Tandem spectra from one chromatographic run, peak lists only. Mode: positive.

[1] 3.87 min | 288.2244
large, over 30% | 159.0700; 172.0788; 175.0648; 185.0850; 198.0963; 286.1824
medium, 5 to 30% | 144.0477; 147.0708; 158.0650; 160.0739; 162.0570; 174.0603; 184.0744; 186.0866; 188.0706; 200.0770; 268.1758; 270.1893

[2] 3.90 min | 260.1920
large, over 30% | 159.0714; 175.0665
medium, 5 to 30% | 146.0643; 147.0714; 158.0661; 160.0773; 162.0588; 172.0791; 176.0697; 186.0936; 188.0756; 189.0796
small, up to 5% | 130.0724; 133.0540; 173.0875; 187.0951; 200.1064; 258.1562

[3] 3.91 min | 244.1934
large, over 30% | 159.0728
medium, 5 to 30% | 146.0621; 160.0771; 172.0804; 173.0819; 175.0668; 177.0820; 184.0798; 184.2095; 186.0558; 188.0533; 201.0860
small, up to 5% | 145.0547; 185.0844; 187.0581; 189.0773; 200.0659; 242.1597

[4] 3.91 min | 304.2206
large, over 30% | 286.1852
medium, 5 to 30% | 158.0652; 159.0715; 160.0769; 175.0669; 176.0755; 184.0797; 186.0587; 188.0707; 198.0933; 210.0939; 287.1888
small, up to 5% | 174.0563; 185.8830; 201.0769; 212.1131; 240.1417; 288.1883

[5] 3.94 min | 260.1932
large, over 30% | 159.0724; 175.0674; 186.0955
medium, 5 to 30% | 130.0690; 146.0644; 147.0715; 158.0650; 160.0756; 162.0596; 172.0800; 176.0722; 188.0752
small, up to 5% | 144.0494; 173.0841; 187.0983; 189.0813; 200.1115; 214.1261

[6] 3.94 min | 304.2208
large, over 30% | 147.0731; 175.0662; 286.1860
medium, 5 to 30% | 118.0687; 145.0548; 158.0667; 159.0708; 176.0726; 184.0787; 187.0931; 188.0746; 200.0835; 201.0771; 212.1070; 215.1067; 227.1339; 287.1835; 302.1737

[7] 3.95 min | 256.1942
large, over 30% | 159.0730; 162.0586; 172.0776; 175.0673; 186.0730
medium, 5 to 30% | 120.0509; 146.0622; 147.0682; 158.0639; 176.0689; 184.0783; 185.0845; 188.0830; 198.0964; 200.0966; 202.0907; 212.0977; 228.1437

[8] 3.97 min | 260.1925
large, over 30% | 159.0716; 175.0667; 186.0945
medium, 5 to 30% | 146.0644; 147.0716; 158.0646; 160.0763; 162.0579; 172.0797; 173.0861; 176.0710; 187.0958; 188.0748; 189.0790; 200.1097; 258.1654
small, up to 5% | 130.0694; 144.0485

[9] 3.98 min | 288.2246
large, over 30% | 159.0722; 175.0688; 286.1853
medium, 5 to 30% | 146.0642; 147.0665; 158.0674; 162.0593; 172.0806; 173.0842; 176.0723; 183.0681; 184.0768; 185.0847; 186.0879; 188.0753; 198.0930; 202.0905; 270.1908

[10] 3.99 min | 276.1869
large, over 30% | 159.0703; 175.0677; 176.0720; 274.1866
medium, 5 to 30% | 135.0908; 146.0640; 147.0693; 158.0672; 160.0703; 172.0833; 173.0675; 186.0916; 188.0699; 189.0920; 192.0691; 202.0883; 256.1631; 273.2058

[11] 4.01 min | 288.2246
large, over 30% | 159.0708; 172.0804; 175.0662; 184.0785; 286.1835
medium, 5 to 30% | 130.0721; 146.0634; 147.0688; 156.0809; 158.0648; 160.0804; 162.0583; 176.0749; 186.0870; 188.0723; 189.0766; 198.0944; 199.0906

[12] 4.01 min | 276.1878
large, over 30% | 175.0681; 274.1879
medium, 5 to 30% | 104.0467; 120.0507; 123.0230; 132.0483; 146.0620; 147.0739; 158.0620; 159.0725; 160.0775; 162.0580; 172.0771; 176.0652; 188.0753; 189.0812; 202.0872; 273.2076

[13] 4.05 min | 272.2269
large, over 30% | 159.0721; 172.0805; 184.0788; 185.0842; 270.1887
medium, 5 to 30% | 158.0673; 160.0757; 168.0842; 173.0867; 175.0663; 183.0794; 186.0930; 198.0934
small, up to 5% | 176.0790; 187.0970; 188.0749; 199.1013; 200.1065

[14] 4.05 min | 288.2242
large, over 30% | 159.0712; 175.0654; 184.0781; 186.0647; 286.1855
medium, 5 to 30% | 146.0662; 160.0790; 162.0575; 172.0794; 174.0610; 176.0672; 183.0680; 188.0728; 189.0835; 198.0949; 201.0743; 202.0886; 226.1283

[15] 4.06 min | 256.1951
large, over 30% | 146.0642; 159.0716; 175.0645; 186.0597
medium, 5 to 30% | 147.0723; 156.0887; 170.0777; 172.0754; 174.0640; 174.9928; 184.0795; 188.0792; 189.0836; 193.0507; 196.0736; 198.0942; 200.0678; 201.0766

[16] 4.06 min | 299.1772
large, over 30% | 159.0710; 172.0811
medium, 5 to 30% | 160.0737; 174.0713; 175.0687; 177.0733; 186.1001; 198.0914; 199.1020; 210.0783; 226.1258; 228.1239; 230.1211; 284.2015; 297.2125

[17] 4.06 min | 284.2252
large, over 30% | 159.0710; 174.0560; 175.0640; 184.0784; 186.0610; 188.0737; 198.0947; 226.1274
medium, 5 to 30% | 146.0619; 158.0638; 160.0777; 162.0567; 170.0643; 172.0757; 173.0840; 176.0654; 183.0712; 212.1133

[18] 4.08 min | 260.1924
large, over 30% | 175.0663
medium, 5 to 30% | 146.0628; 147.0711; 176.0707; 188.0737
small, up to 5% | 186.0597; 189.0801

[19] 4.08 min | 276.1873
large, over 30% | 175.0658; 274.1880
medium, 5 to 30% | 142.0681; 146.0665; 147.0682; 157.0775; 159.0717; 160.0738; 162.0583; 172.0811; 173.0964; 176.0657; 178.0562; 186.0937; 188.0741; 189.0855; 202.0882; 273.2074

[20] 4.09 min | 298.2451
large, over 30% | 159.0671; 172.0804
medium, 5 to 30% | 122.1054; 145.0542; 146.0786; 160.0728; 161.0730; 175.0685; 176.0651; 184.0762; 193.0681; 197.1011; 210.0965; 211.0955; 217.0924; 224.1075; 256.1879; 296.2030

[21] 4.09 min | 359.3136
large, over 30% | 260.1662
medium, 5 to 30% | 83.0487; 93.0690; 175.0697; 183.0257; 200.0653; 212.0783; 229.1645; 261.1715; 299.2017
small, up to 5% | 153.1322; 174.0663

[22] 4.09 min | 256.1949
large, over 30% | 172.0789; 175.0671; 186.0589
medium, 5 to 30% | 118.0683; 134.0625; 146.0614; 147.0693; 158.0617; 159.0696; 168.0887; 176.0735; 182.0611; 184.0817; 188.0755; 189.0768; 201.0763; 202.0899; 227.0753

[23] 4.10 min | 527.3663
large, over 30% | 270.1885
medium, 5 to 30% | 154.8804; 211.1294; 229.1645; 256.1725; 260.1566; 261.1783; 268.1647; 271.2034; 272.2006; 283.1596; 286.1817; 357.1932; 381.2556
small, up to 5% | 244.1758; 382.2688; 385.7789

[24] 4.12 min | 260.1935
large, over 30% | 175.0674
medium, 5 to 30% | 146.0639; 147.0711; 176.0696; 188.0748
small, up to 5% | 174.0582; 189.0800

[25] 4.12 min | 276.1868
large, over 30% | 175.0663; 274.1869
medium, 5 to 30% | 142.0681; 146.0641; 147.0726; 159.0703; 162.0632; 172.0730; 174.0550; 188.0760; 189.0792; 202.0909; 273.2090
small, up to 5% | 148.0710; 154.0645; 160.0771; 176.0627; 203.0960

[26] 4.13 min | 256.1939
large, over 30% | 159.0696; 175.0687; 185.0860; 186.0592
medium, 5 to 30% | 144.0503; 146.0636; 147.0694; 160.0796; 161.0488; 166.0702; 168.0748; 172.0791; 173.0838; 174.0533; 184.0758; 187.0571; 188.0702; 202.0871

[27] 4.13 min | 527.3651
large, over 30% | 270.1887
medium, 5 to 30% | 86.1025; 161.1621; 172.0873; 177.2088; 202.1081; 203.0517; 211.1419; 258.1967; 260.1684; 268.1439; 271.1978; 272.1977; 357.1884; 358.1904; 381.2639; 382.2642; 385.2159

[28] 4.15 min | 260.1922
large, over 30% | 175.0664
medium, 5 to 30% | 146.0632; 147.0696; 159.0719; 176.0693; 186.0590; 188.0744; 258.1783
small, up to 5% | 130.0712; 172.0809; 174.0562; 189.0784

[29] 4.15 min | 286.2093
large, over 30% | 158.0625; 159.0707; 160.0772; 162.0601; 172.0779; 175.0656; 184.0780; 188.0733; 198.0936
medium, 5 to 30% | 146.0606; 173.0800; 174.0577; 176.0719; 183.0702; 185.0869; 186.0683; 199.0990; 212.1092

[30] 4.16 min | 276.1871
large, over 30% | 175.0661; 274.1858
medium, 5 to 30% | 146.0629; 147.0704; 159.0712; 160.0752; 176.0715; 188.0749; 189.0769; 202.0938; 273.2105
small, up to 5% | 162.0695; 172.0772; 173.0820; 174.0624; 178.0583; 186.0642; 258.1557

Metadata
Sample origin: Pseudomonas aeruginosa
Acquired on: microTOF LC
Study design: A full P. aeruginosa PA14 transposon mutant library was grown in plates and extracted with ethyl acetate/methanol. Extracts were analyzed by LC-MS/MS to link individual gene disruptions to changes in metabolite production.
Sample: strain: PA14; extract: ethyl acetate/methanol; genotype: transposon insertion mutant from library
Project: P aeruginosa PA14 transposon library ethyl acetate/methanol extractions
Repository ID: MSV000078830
